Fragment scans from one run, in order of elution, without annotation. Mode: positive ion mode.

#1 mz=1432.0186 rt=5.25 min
peaks = [(547.462,133),(548.474,49),(549.475,62),(571.459,36),(575.496,999),(576.497,489),(577.505,197),(578.513,38),(590.377,35),(688.484,59),(712.481,73),(713.483,42),(716.517,364),(717.519,154),(718.527,62),(738.499,67),(739.502,31),(744.469,40)]

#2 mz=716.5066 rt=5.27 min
peaks = [(280.252,46),(575.498,999),(576.501,400),(577.507,135)]

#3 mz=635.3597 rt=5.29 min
peaks = [(205.072,387),(211.082,324),(233.070,294),(251.082,999),(269.090,348),(325.155,342),(463.224,346),(575.349,951),(576.355,468),(577.359,224),(632.051,222),(632.402,766),(633.410,363)]

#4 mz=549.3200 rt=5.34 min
peaks = [(161.045,145),(179.053,87),(207.053,168),(225.061,641),(226.069,104),(281.123,134),(377.183,257),(378.182,93),(379.198,85),(433.252,131),(437.203,525),(438.207,185),(439.222,110),(489.308,999),(490.316,303),(491.325,251),(493.270,99),(546.355,176)]

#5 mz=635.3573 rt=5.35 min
peaks = [(205.075,114),(251.079,588),(269.090,461),(325.153,227),(460.255,137),(463.222,231),(515.329,140),(572.384,111),(575.347,538),(576.359,124),(632.406,999),(633.408,625)]

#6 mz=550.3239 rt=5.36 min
peaks = [(161.044,118),(207.049,116),(225.062,370),(226.066,94),(281.128,100),(321.120,75),(377.184,308),(379.199,77),(433.246,216),(434.241,78),(437.203,301),(439.219,96),(489.307,999),(490.313,285),(491.319,175),(492.331,54),(547.361,67)]

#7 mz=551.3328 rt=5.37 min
peaks = [(179.055,41),(207.052,62),(225.063,77),(377.182,67),(433.240,55),(437.206,86),(489.310,199),(490.315,78),(491.325,61),(549.332,999)]

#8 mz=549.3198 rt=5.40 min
peaks = [(183.050,82),(207.052,172),(225.063,414),(281.125,92),(311.281,84),(377.182,413),(379.197,176),(433.243,103),(434.236,112),(437.203,322),(438.205,108),(439.222,257),(489.307,999),(490.312,289),(491.325,454),(492.320,145),(546.370,527),(547.367,247)]

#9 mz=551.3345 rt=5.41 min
peaks = [(167.055,30),(185.065,46),(207.051,34),(225.064,120),(377.180,65),(379.199,58),(437.201,79),(439.214,46),(489.309,205),(490.310,95),(491.322,203),(492.328,73),(549.331,999)]

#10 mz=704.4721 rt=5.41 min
peaks = [(217.181,42),(223.194,51),(313.263,91),(325.232,73),(547.464,999),(548.468,235),(561.482,46),(563.468,487),(564.475,261),(701.411,78),(702.416,47)]

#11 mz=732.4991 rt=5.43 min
peaks = [(184.058,56),(339.276,39),(563.495,56),(573.479,999),(574.484,430),(575.484,126),(576.497,38),(589.476,112),(591.511,31),(728.986,35),(729.451,50),(730.447,44)]

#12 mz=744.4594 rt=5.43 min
peaks = [(194.991,277),(311.285,439),(339.275,182),(493.374,325),(501.349,372),(573.479,999),(574.486,201),(575.492,368),(585.445,240),(603.517,279),(604.529,180),(642.370,486),(702.452,194),(744.466,587)]

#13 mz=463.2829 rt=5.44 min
peaks = [(351.167,999),(352.171,312)]

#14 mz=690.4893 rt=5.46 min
peaks = [(280.252,44),(549.482,999),(550.484,386),(551.491,139)]

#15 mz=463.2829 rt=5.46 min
peaks = [(351.165,999),(352.174,283),(353.179,112)]

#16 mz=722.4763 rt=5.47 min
peaks = [(239.221,54),(278.237,44),(282.263,46),(313.264,168),(340.281,37),(352.139,88),(467.364,311),(468.369,98),(479.361,63),(547.464,999),(548.466,462),(549.478,243),(550.482,66),(551.494,66),(563.461,146),(564.469,46),(575.499,41),(576.500,250),(577.510,612),(578.515,887),(579.515,186),(580.527,52),(581.468,81),(590.392,39),(719.463,94),(720.095,37),(720.466,52)]

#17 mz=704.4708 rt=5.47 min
peaks = [(223.194,67),(251.189,79),(311.286,47),(313.263,105),(314.267,32),(325.226,85),(547.463,358),(548.464,72),(561.479,32),(563.464,999),(564.467,467),(565.471,125),(700.929,31),(701.411,69),(701.937,42),(702.419,51)]

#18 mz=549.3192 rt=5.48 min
peaks = [(183.048,120),(377.186,129),(434.239,312),(437.202,182),(489.310,300),(490.309,112),(491.321,117),(546.366,999),(547.370,641)]

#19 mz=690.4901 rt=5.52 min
peaks = [(280.250,41),(549.480,999),(550.482,362),(551.491,141)]

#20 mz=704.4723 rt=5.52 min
peaks = [(223.188,47),(251.189,92),(252.192,46),(269.202,41),(282.267,44),(294.229,47),(313.257,72),(325.226,66),(547.463,133),(561.472,31),(562.483,32),(563.464,999),(564.466,434),(565.469,78),(700.922,30),(701.412,65),(701.936,46)]

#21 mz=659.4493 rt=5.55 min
peaks = [(375.183,315),(656.057,253),(656.397,445),(656.708,324),(656.894,287),(657.380,999),(657.913,296)]

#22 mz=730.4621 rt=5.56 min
peaks = [(260.148,112),(282.134,185),(288.151,106),(300.141,133),(306.160,116),(318.159,133),(339.271,122),(346.147,131),(498.277,105),(549.471,95),(573.478,503),(574.488,149),(585.444,107),(589.477,999),(590.485,544),(591.506,258),(592.531,127),(612.407,132),(670.429,162),(671.441,106),(672.435,117)]

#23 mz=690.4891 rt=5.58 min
peaks = [(280.251,45),(549.479,999),(550.481,377),(551.488,152)]

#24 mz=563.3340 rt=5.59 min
peaks = [(151.058,85),(179.053,97),(197.067,362),(391.199,178),(448.253,274),(451.217,300),(503.326,330),(504.318,143),(560.379,999),(560.798,160),(561.374,503)]

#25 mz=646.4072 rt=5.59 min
peaks = [(223.081,60),(234.135,97),(246.138,38),(256.118,99),(262.133,56),(274.138,104),(280.141,82),(320.136,67),(321.143,47),(362.148,51),(422.161,46),(472.256,122),(474.273,141),(528.303,41),(532.273,49),(534.291,70),(584.385,180),(585.381,83),(586.400,207),(587.403,49),(589.358,49),(644.406,999)]

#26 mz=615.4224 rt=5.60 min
peaks = [(311.275,146),(612.355,132),(613.334,999),(613.877,135)]

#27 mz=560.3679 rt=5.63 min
peaks = [(179.053,148),(181.108,54),(197.065,168),(236.115,100),(279.066,43),(336.130,93),(388.233,61),(391.193,143),(446.237,151),(448.252,347),(449.258,108),(451.219,217),(500.361,98),(501.359,43),(503.323,286),(558.012,78),(558.366,999)]

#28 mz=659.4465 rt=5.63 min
peaks = [(311.281,195),(335.198,187),(599.432,271),(656.402,206),(657.362,999),(657.905,174)]

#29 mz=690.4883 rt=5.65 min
peaks = [(280.251,36),(313.262,30),(549.478,999),(550.481,430),(551.488,161)]

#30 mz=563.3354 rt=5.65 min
peaks = [(151.063,30),(179.054,95),(181.097,38),(197.065,135),(236.112,31),(239.078,32),(279.070,44),(391.194,92),(448.255,184),(449.258,65),(451.215,152),(452.230,39),(500.358,54),(503.321,228),(504.323,79),(559.369,33),(560.381,999),(560.798,39),(561.385,553)]

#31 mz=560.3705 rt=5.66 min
peaks = [(197.061,33),(334.109,40),(336.132,31),(388.232,60),(446.237,189),(447.245,53),(448.252,174),(449.253,32),(451.215,47),(500.360,65),(501.360,43),(503.320,47),(558.367,999)]

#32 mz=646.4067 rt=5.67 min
peaks = [(207.124,43),(216.123,56),(223.081,111),(234.134,163),(235.127,42),(246.132,48),(256.122,53),(262.131,95),(274.131,59),(280.141,141),(281.138,53),(284.132,45),(302.126,61),(320.141,58),(362.149,58),(414.258,106),(472.251,145),(474.271,258),(475.273,76),(526.376,87),(532.276,92),(534.293,69),(535.299,43),(584.380,222),(585.383,93),(586.401,357),(587.396,81),(644.405,999)]

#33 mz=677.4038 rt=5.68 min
peaks = [(279.074,203),(393.144,308),(453.155,96),(505.263,846),(506.273,230),(562.332,108),(565.284,375),(566.295,115),(617.392,999),(618.394,381),(619.394,132),(620.396,129),(674.451,713),(675.456,506)]

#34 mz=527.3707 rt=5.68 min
peaks = [(264.254,300),(266.272,137),(525.281,999)]

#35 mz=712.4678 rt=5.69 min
peaks = [(280.247,35),(311.253,31),(549.478,109),(571.458,111),(572.465,40),(575.494,999),(576.493,176),(577.509,38),(669.436,71)]

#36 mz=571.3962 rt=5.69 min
peaks = [(181.030,91),(207.053,91),(209.066,116),(235.050,191),(253.054,319),(569.303,999)]

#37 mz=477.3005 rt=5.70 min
peaks = [(153.038,159),(171.050,172),(253.057,34),(305.159,216),(365.181,999),(366.184,175),(367.192,32),(417.287,273),(418.289,101)]

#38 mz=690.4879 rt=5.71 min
peaks = [(280.250,45),(313.259,33),(549.479,999),(550.482,410),(551.490,154)]

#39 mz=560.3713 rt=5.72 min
peaks = [(190.105,48),(197.066,115),(208.121,46),(218.103,33),(236.114,55),(252.104,50),(254.128,181),(266.271,53),(276.105,38),(303.142,35),(305.161,156),(334.111,53),(336.129,33),(386.217,54),(388.231,351),(391.191,39),(446.241,189),(447.247,62),(448.256,256),(449.256,91),(451.222,41),(498.343,104),(499.344,50),(500.358,728),(501.363,174),(502.365,61),(503.321,104),(558.366,999)]

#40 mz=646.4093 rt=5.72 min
peaks = [(216.119,156),(223.083,104),(234.132,235),(235.122,97),(242.099,102),(244.120,271),(262.132,209),(280.146,383),(298.153,110),(302.124,179),(331.178,97),(360.125,82),(362.144,193),(414.247,538),(415.251,116),(472.260,113),(474.270,619),(475.276,206),(526.376,311),(527.374,98),(534.291,269),(535.296,148),(584.377,136),(586.401,999),(587.403,571),(590.390,94),(643.447,80),(644.406,670)]

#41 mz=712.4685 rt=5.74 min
peaks = [(163.995,32),(549.481,130),(550.484,40),(571.463,92),(572.469,72),(575.493,999),(576.498,232),(577.501,32),(669.445,78),(670.443,31)]

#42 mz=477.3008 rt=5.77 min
peaks = [(153.037,176),(171.050,419),(172.054,35),(253.056,51),(305.160,311),(306.162,93),(362.217,38),(365.182,999),(366.185,244),(417.285,668),(418.288,171),(419.293,38),(474.345,150),(475.343,96)]

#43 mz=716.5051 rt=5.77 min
peaks = [(280.254,35),(575.496,999),(576.498,438),(577.507,260),(578.512,43)]

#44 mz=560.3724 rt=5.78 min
peaks = [(190.108,74),(208.116,97),(234.100,53),(236.112,223),(252.107,55),(254.126,149),(266.275,40),(276.109,83),(292.290,49),(303.142,57),(305.160,189),(336.129,47),(386.217,61),(388.234,461),(389.240,119),(446.237,57),(448.256,479),(449.261,160),(498.349,182),(499.352,76),(500.361,999),(501.364,289),(502.364,53),(503.322,80),(557.425,109),(558.015,60),(558.369,534)]

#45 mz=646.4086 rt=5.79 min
peaks = [(262.134,279),(280.140,237),(414.243,393),(472.252,182),(474.270,453),(477.305,279),(479.319,290),(526.369,360),(584.385,217),(586.401,839),(587.404,285),(643.415,279),(644.409,999)]

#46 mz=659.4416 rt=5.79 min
peaks = [(223.128,117),(269.137,441),(270.143,186),(333.132,463),(334.116,290),(353.197,335),(354.199,122),(357.243,140),(381.261,230),(417.265,404),(418.257,122),(445.251,130),(463.269,99),(465.324,217),(487.301,135),(547.330,382),(548.334,130),(577.447,375),(578.456,180),(599.430,862),(600.440,420),(601.440,131),(656.054,115),(656.394,269),(656.712,98),(656.897,118),(657.369,999),(657.902,189)]

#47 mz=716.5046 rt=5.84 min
peaks = [(265.238,31),(280.250,48),(575.495,999),(576.499,457),(577.508,265),(578.515,51)]

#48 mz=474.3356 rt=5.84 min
peaks = [(250.094,112),(360.203,152),(361.184,169),(362.217,999),(363.217,292),(365.180,277),(413.252,155),(472.322,234)]

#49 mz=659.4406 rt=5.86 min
peaks = [(228.124,71),(229.116,48),(246.139,112),(247.130,34),(256.118,45),(266.274,142),(269.139,45),(274.134,70),(292.142,162),(310.144,50),(314.125,66),(353.198,64),(374.145,56),(381.263,41),(426.253,88),(427.261,36),(486.268,186),(487.285,40),(538.381,53),(539.382,43),(546.295,50),(577.451,42),(598.402,175),(599.424,161),(600.423,36),(656.389,36),(657.365,281),(659.446,999)]

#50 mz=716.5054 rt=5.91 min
peaks = [(280.249,36),(575.496,999),(576.498,470),(577.509,294),(578.513,55)]

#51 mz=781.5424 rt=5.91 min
peaks = [(301.130,62),(391.271,755),(392.273,204),(413.255,999),(414.257,271),(415.260,42)]

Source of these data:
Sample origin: Pseudomonas fluorescens
Instrument: micrOTOF-Q II
Sample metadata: material: bacterial culture extract; method: micrOTOF-Q II
Title: 370 UK Pseudomonas
Accession: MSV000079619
